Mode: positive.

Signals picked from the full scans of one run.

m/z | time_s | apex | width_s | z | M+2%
556.860 | 43 | 8.2e1 | 3 | - | -
386.925 | 43 | 7.5e1 | 3 | - | -
610.891 | 43 | 7.4e1 | 4 | - | -
215.918 | 43 | 7.3e1 | 4 | - | -
254.943 | 44 | 4.4e2 | 4 | 1 | 23
213.917 | 44 | 3.5e2 | 4 | - | -
639.889 | 44 | 3.3e2 | 5 | - | -
670.842 | 44 | 3.1e2 | 4 | - | -
112.970 | 44 | 1.7e2 | 4 | - | -
700.802 | 44 | 1.6e2 | 4 | - | -
444.834 | 44 | 1.5e2 | 3 | - | -
184.962 | 44 | 1.4e2 | 4 | - | -
214.918 | 44 | 9.4e1 | 4 | - | -
412.923 | 44 | 8.6e1 | 4 | - | -
525.906 | 44 | 7.3e1 | 3 | - | -
411.925 | 44 | 7.2e1 | 4 | - | -
755.845 | 44 | 6.8e1 | 4 | - | -
614.870 | 44 | 6.7e1 | 3 | - | -
140.963 | 44 | 3.9e2 | 5 | - | -
415.884 | 44 | 1.5e2 | 4 | - | -
322.868 | 46 | 5.0e2 | 2 | - | -
351.823 | 46 | 4.6e2 | 2 | - | -
274.878 | 47 | 3.5e2 | 3 | - | -
190.913 | 47 | 1.2e2 | 3 | - | -
380.771 | 47 | 3.2e2 | 2 | - | -
544.732 | 47 | 2.3e2 | 2 | - | -
526.759 | 47 | 2.3e2 | 2 | - | -
442.799 | 47 | 1.9e2 | 3 | - | -
800.581 | 47 | 1.2e2 | 3 | - | -
290.848 | 48 | 2.4e3 | 3 | - | -
206.884 | 48 | 1.5e3 | 2 | - | -
122.925 | 48 | 9.5e2 | 4 | - | -
292.849 | 48 | 8.2e2 | 3 | - | -
208.887 | 48 | 4.6e2 | 3 | - | -
124.925 | 48 | 1.8e2 | 3 | - | -
876.529 | 48 | 8.6e1 | 3 | - | -
208.975 | 49 | 1.1e3 | 3 | - | -
112.897 | 49 | 6.1e2 | 2 | - | -
114.895 | 49 | 2.9e2 | 2 | - | -
222.992 | 49 | 4.0e2 | 3 | - | -
204.872 | 49 | 3.3e2 | 3 | - | -
210.975 | 49 | 2.4e2 | 2 | - | -
175.120 | 50 | 3.5e2 | 2 | - | -
222.033 | 50 | 1.6e2 | 3 | - | -
185.034 | 50 | 6.4e2 | 3 | - | -
171.018 | 50 | 4.1e2 | 3 | - | -
105.111 | 50 | 1.1e2 | 3 | - | -
174.897 | 51 | 1.1e2 | 3 | - | -
258.113 | 51 | 8.5e1 | 3 | - | -
148.059 | 51 | 5.3e2 | 6 | - | -
130.048 | 51 | 5.2e2 | 3 | - | -
102.055 | 51 | 1.2e2 | 4 | - | -
184.076 | 51 | 1.0e2 | 4 | - | -
120.068 | 51 | 6.6e1 | 5 | - | -
215.020 | 52 | 2.5e2 | 3 | - | -
252.976 | 52 | 1.2e2 | 3 | - | -
147.077 | 52 | 4.3e2 | 7 | - | -
219.029 | 52 | 2.4e2 | 5 | - | -
203.056 | 52 | 8.3e1 | 3 | - | -
457.115 | 53 | 1.8e2 | 2 | - | -
138.055 | 54 | 3.4e2 | 3 | - | -
427.102 | 54 | 1.0e2 | 2 | - | -
276.121 | 55 | 7.6e2 | 3 | - | -
116.069 | 55 | 4.6e2 | 2 | - | -
293.069 | 55 | 3.3e2 | 5 | - | -
489.196 | 55 | 3.2e2 | 3 | - | -
503.210 | 55 | 2.6e2 | 3 | - | -
618.241 | 55 | 8.5e1 | 3 | - | -
348.072 | 55 | 7.3e2 | 2 | - | -
543.133 | 55 | 5.5e2 | 3 | 1 | -
325.115 | 55 | 3.5e2 | 3 | - | -
161.094 | 55 | 1.9e2 | 2 | - | -
127.040 | 55 | 1.8e2 | 3 | - | -
707.220 | 55 | 1.7e2 | 3 | - | -
343.126 | 55 | 1.7e2 | 2 | - | -
484.120 | 55 | 1.3e2 | 3 | 1 | -
335.069 | 55 | 1.2e2 | 2 | - | -
725.201 | 55 | 1.0e2 | 3 | - | -
332.142 | 55 | 9.6e1 | 2 | - | -
783.214 | 55 | 8.6e1 | 3 | - | -
163.060 | 55 | 7.5e1 | 2 | - | -
738.158 | 55 | 7.1e1 | 3 | 1 | -
381.068 | 56 | 3.6e3 | 8 | - | -
382.081 | 56 | 1.2e3 | 5 | - | -
383.081 | 56 | 9.1e2 | 5 | - | -
365.106 | 56 | 6.5e2 | 4 | - | -
263.016 | 56 | 5.8e2 | 9 | - | -
723.198 | 56 | 5.5e2 | 3 | - | -
1065.318 | 56 | 2.3e2 | 3 | - | -
1407.437 | 56 | 1.4e2 | 2 | - | -
514.130 | 56 | 1.2e2 | 6 | - | -
279.047 | 56 | 8.1e1 | 3 | - | -
673.180 | 56 | 8.1e1 | 3 | - | -
145.049 | 56 | 7.4e1 | 4 | - | -
665.120 | 56 | 6.7e1 | 3 | - | -
460.204 | 56 | 4.1e2 | 3 | 1 | -
585.107 | 56 | 1.3e2 | 3 | - | -
744.088 | 56 | 8.8e1 | 3 | - | -
133.062 | 56 | 8.4e1 | 11 | - | -
265.019 | 56 | 7.3e1 | 5 | - | -
